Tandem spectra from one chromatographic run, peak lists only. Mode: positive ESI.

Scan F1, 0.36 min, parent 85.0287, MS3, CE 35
MZ: [60.866, 82.998, 51.512, 50.884, 68.162, 67.729, 58.754, 80.236, 76.600, 67.530, 58.898, 67.588, 77.939, 59.647, 53.152, 63.468, 79.795, 50.853]
i: [100, 98, 98, 95, 94, 91, 89, 86, 84, 83, 80, 79, 78, 78, 77, 75, 73, 73]

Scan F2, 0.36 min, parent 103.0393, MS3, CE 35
MZ: [73.564]
i: [100]

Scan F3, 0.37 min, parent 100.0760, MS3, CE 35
MZ: [100.076, 56.050, 55.055, 82.066, 72.081, 78.293]
i: [100, 44, 8, 6, 4, 3]

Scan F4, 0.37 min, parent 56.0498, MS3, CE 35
MZ: [56.050, 50.809, 50.983, 50.999]
i: [100, 13, 13, 11]

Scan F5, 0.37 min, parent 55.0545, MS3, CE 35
MZ: [53.039, 52.254, 50.977]
i: [100, 94, 88]

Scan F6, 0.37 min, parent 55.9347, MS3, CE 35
MZ: [55.935]
i: [100]

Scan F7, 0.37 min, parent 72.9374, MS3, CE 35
MZ: [72.937, 55.935, 52.204]
i: [100, 50, 12]

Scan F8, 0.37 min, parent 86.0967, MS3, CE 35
MZ: [86.097, 56.245, 66.844, 74.792, 80.501, 65.742, 53.658, 52.999, 72.244, 50.176, 69.613, 64.054, 77.695, 60.758, 66.068, 63.599, 81.556, 56.667]
i: [100, 33, 31, 31, 31, 30, 30, 28, 28, 28, 27, 27, 27, 26, 26, 25, 25, 25]

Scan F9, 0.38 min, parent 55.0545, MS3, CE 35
MZ: [51.316, 52.547]
i: [100, 98]

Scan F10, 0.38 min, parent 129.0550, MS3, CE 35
MZ: [123.111, 107.569, 56.214, 98.539, 122.944, 51.402, 81.299, 93.637, 72.163, 55.709, 101.220, 108.047, 70.015, 83.920, 69.085, 51.271, 106.176, 121.332, 97.183, 52.432, 67.106, 66.634]
i: [100, 90, 89, 87, 84, 83, 82, 81, 81, 79, 77, 77, 76, 76, 76, 75, 75, 75, 74, 73, 73, 73]

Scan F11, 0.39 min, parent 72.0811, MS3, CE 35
MZ: [72.081, 57.057, 70.066, 55.055, 56.050, 62.677, 54.789]
i: [100, 24, 23, 21, 15, 5, 5]

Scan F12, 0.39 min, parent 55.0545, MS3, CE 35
MZ: [51.909, 51.655, 52.943]
i: [100, 92, 85]

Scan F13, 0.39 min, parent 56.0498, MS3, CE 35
MZ: [56.050]
i: [100]

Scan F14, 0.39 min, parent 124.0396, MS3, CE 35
MZ: [124.039, 80.050, 78.034, 96.044, 50.201]
i: [100, 42, 25, 14, 4]

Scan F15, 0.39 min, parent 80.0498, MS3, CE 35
MZ: [80.050, 53.039]
i: [100, 16]

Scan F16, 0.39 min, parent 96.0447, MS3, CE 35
MZ: [96.045, 78.034, 68.050]
i: [100, 16, 9]

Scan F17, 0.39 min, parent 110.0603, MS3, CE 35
MZ: [110.060, 90.917]
i: [100, 22]

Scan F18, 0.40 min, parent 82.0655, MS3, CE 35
MZ: [82.066, 76.733, 78.609]
i: [100, 85, 75]

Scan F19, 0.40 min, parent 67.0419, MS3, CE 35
MZ: [67.042, 54.094, 60.613, 55.245, 53.182, 51.835, 61.571, 61.640]
i: [100, 50, 44, 41, 40, 38, 36, 34]

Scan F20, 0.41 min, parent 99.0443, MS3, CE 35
MZ: [99.044, 74.200, 52.355, 54.913, 78.281, 56.091, 53.851, 89.273, 93.081, 67.660, 61.999, 91.928, 58.756, 75.270, 74.903, 50.384, 60.048, 60.157, 76.499, 53.039, 91.950, 58.136]
i: [100, 98, 92, 90, 87, 87, 86, 83, 81, 80, 79, 79, 78, 77, 77, 77, 77, 77, 77, 76, 76, 76]

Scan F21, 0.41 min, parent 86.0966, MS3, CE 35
MZ: [86.097, 56.993, 79.081, 52.764, 73.785, 73.215, 51.387, 60.516, 58.223, 59.297, 73.827, 57.955, 52.685, 52.679, 56.211, 67.055, 56.909, 83.030, 65.975, 71.091, 74.324, 80.214]
i: [100, 16, 16, 15, 15, 15, 15, 14, 14, 14, 14, 14, 13, 13, 13, 13, 13, 13, 13, 12, 12, 12]

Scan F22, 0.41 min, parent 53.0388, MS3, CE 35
MZ: [52.601, 53.314, 53.039]
i: [100, 95, 87]

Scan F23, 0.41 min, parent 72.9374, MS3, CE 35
MZ: [72.937, 55.935, 55.754]
i: [100, 47, 8]

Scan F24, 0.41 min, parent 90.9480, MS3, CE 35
MZ: [72.938, 58.961, 67.084]
i: [100, 30, 27]

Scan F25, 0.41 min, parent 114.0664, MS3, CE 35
MZ: [54.169, 72.083]
i: [100, 95]

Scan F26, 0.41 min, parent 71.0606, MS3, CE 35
MZ: [71.061, 55.030, 56.037]
i: [100, 45, 41]

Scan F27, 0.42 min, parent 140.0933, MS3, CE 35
MZ: [71.061, 140.094, 70.040, 58.002, 64.466]
i: [100, 95, 39, 31, 27]

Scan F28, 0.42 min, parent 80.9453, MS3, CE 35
MZ: [63.943, 80.946]
i: [100, 97]

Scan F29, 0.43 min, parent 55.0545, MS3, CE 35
MZ: [52.361, 50.701, 53.439, 52.580, 53.340]
i: [100, 87, 83, 81, 74]

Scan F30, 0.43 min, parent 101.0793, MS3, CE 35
MZ: [101.080, 56.050, 82.311]
i: [100, 64, 57]

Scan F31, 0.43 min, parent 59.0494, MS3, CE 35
MZ: [51.619, 50.534, 55.396, 54.109, 51.074, 54.054, 51.961, 53.573]
i: [100, 98, 96, 92, 91, 82, 80, 78]

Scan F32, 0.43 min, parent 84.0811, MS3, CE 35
MZ: [84.081, 56.050, 82.065, 55.055]
i: [100, 33, 7, 6]

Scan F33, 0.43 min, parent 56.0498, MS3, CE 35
MZ: [50.204, 52.975, 53.191]
i: [100, 87, 82]

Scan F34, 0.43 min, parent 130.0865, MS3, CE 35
MZ: [83.267, 55.018, 66.232, 125.847, 107.549, 111.023, 53.984, 64.752, 102.149, 126.960, 74.025, 110.346, 52.331, 53.081, 116.442, 122.215, 71.748, 92.496, 74.834, 85.788, 91.649, 70.276]
i: [100, 92, 87, 86, 80, 76, 75, 73, 72, 72, 71, 70, 69, 69, 69, 69, 68, 68, 68, 67, 67, 67]

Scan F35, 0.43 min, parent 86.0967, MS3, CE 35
MZ: [86.097, 86.060]
i: [100, 71]

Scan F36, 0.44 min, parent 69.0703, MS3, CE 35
MZ: [50.328, 59.990, 52.968, 54.514, 55.665, 63.709, 63.802, 57.220, 63.204, 55.696, 66.420, 52.818]
i: [100, 94, 90, 90, 84, 83, 81, 79, 77, 73, 72, 68]

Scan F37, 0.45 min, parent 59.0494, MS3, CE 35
MZ: [53.951, 51.442, 53.178]
i: [100, 95, 94]

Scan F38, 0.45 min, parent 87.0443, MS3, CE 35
MZ: [73.570, 54.751, 78.143, 54.952, 60.234, 71.401, 54.516, 62.286, 78.943]
i: [100, 97, 88, 87, 85, 84, 74, 74, 69]

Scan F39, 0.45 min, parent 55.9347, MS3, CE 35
MZ: [55.935, 52.433, 51.506]
i: [100, 65, 61]

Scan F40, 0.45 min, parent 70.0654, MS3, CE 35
MZ: [70.065, 53.460, 58.784, 57.768, 55.003, 65.357, 61.654, 64.027, 65.790, 54.116, 62.938, 52.936, 55.580, 50.334]
i: [100, 8, 8, 7, 7, 7, 7, 7, 6, 6, 6, 6, 6, 6]

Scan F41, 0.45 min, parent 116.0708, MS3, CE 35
MZ: [52.280, 62.226, 78.630, 91.394, 97.940, 84.573, 69.377, 91.325, 76.409, 66.349, 62.569, 80.702, 93.755, 55.739, 73.772, 84.811, 61.880, 71.991, 78.962, 62.948, 63.086]
i: [100, 100, 98, 96, 92, 91, 89, 88, 88, 87, 80, 79, 79, 79, 79, 78, 78, 76, 74, 74, 69]

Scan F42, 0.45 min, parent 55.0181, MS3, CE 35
MZ: [50.605, 51.788, 52.701]
i: [100, 83, 82]

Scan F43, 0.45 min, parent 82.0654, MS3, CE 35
MZ: [55.055, 82.065, 67.041, 72.002]
i: [100, 94, 43, 38]

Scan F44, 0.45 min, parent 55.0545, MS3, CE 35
MZ: [53.538, 53.547, 53.054, 52.699, 50.993]
i: [100, 84, 78, 77, 75]

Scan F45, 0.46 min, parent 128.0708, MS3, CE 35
MZ: [94.388, 71.426, 51.175, 51.440]
i: [100, 93, 91, 80]

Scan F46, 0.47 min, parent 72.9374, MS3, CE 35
MZ: [72.937, 55.935]
i: [100, 46]

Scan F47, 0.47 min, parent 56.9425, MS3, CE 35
MZ: [56.942, 50.271]
i: [100, 15]

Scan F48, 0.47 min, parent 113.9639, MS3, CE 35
MZ: [72.938, 101.572, 74.462, 51.628, 73.028]
i: [100, 24, 23, 22, 20]

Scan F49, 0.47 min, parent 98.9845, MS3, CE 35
MZ: [98.985, 50.389, 60.373, 89.096]
i: [100, 37, 34, 34]

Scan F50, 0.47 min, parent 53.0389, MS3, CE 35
MZ: [50.790, 51.356]
i: [100, 83]

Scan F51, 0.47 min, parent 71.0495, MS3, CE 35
MZ: [54.180, 59.414, 64.612, 58.290, 51.272, 67.618, 65.643, 58.747, 59.333, 67.609, 64.841, 54.029, 57.432, 63.427, 62.671]
i: [100, 100, 98, 96, 96, 95, 94, 93, 90, 88, 83, 82, 82, 79, 77]

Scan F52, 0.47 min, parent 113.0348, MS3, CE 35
MZ: [53.132, 66.092, 50.177, 64.918, 51.146, 93.459, 71.257, 80.507, 61.016, 58.480, 85.647, 75.848, 67.222, 108.454, 80.596, 79.807, 79.981, 83.153, 80.308, 58.389, 89.050, 87.104]
i: [100, 87, 85, 85, 83, 82, 82, 79, 78, 78, 77, 75, 75, 75, 75, 74, 72, 71, 71, 70, 65, 61]

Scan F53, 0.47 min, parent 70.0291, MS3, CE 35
MZ: [70.029, 67.522]
i: [100, 38]

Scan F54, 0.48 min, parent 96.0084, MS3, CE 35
MZ: [96.008, 50.352, 82.194, 53.003, 75.531]
i: [100, 62, 59, 54, 53]

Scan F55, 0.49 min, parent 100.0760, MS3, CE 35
MZ: [100.076, 56.050, 55.055, 82.065, 52.615, 65.185]
i: [100, 45, 10, 9, 4, 3]

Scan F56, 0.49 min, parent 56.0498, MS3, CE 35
MZ: [56.050, 51.308, 52.464, 53.539]
i: [100, 11, 8, 8]

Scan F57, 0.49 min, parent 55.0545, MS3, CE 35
MZ: [51.621, 51.523, 52.816, 50.859, 50.220, 50.667, 52.143]
i: [100, 97, 95, 92, 89, 86, 85]

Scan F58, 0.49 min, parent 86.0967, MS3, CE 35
MZ: [54.229, 66.535, 56.223, 70.190, 50.608]
i: [100, 97, 94, 92, 84]

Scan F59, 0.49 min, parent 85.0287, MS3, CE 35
MZ: [77.700, 66.621, 81.909, 61.109, 57.120, 60.161, 51.163, 52.175, 60.578, 63.193, 56.944, 53.539, 67.999, 52.435, 64.228, 58.072]
i: [100, 87, 86, 82, 79, 79, 78, 76, 76, 76, 75, 73, 70, 70, 69, 68]

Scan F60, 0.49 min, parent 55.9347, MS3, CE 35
MZ: [55.935, 53.548, 50.861]
i: [100, 7, 6]

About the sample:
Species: Homo sapiens
Acquired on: Thermo Fusion Tribrid Orbitrap
Material: feces
Extract: 80% methanol with 0.1% formic acid
Run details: chromatography: Reversed phase; BEH C18 column (2.1 × 100 mm, 1.7 µm particle size; ); treatment: defined diet
Study: Global profiling for human feces
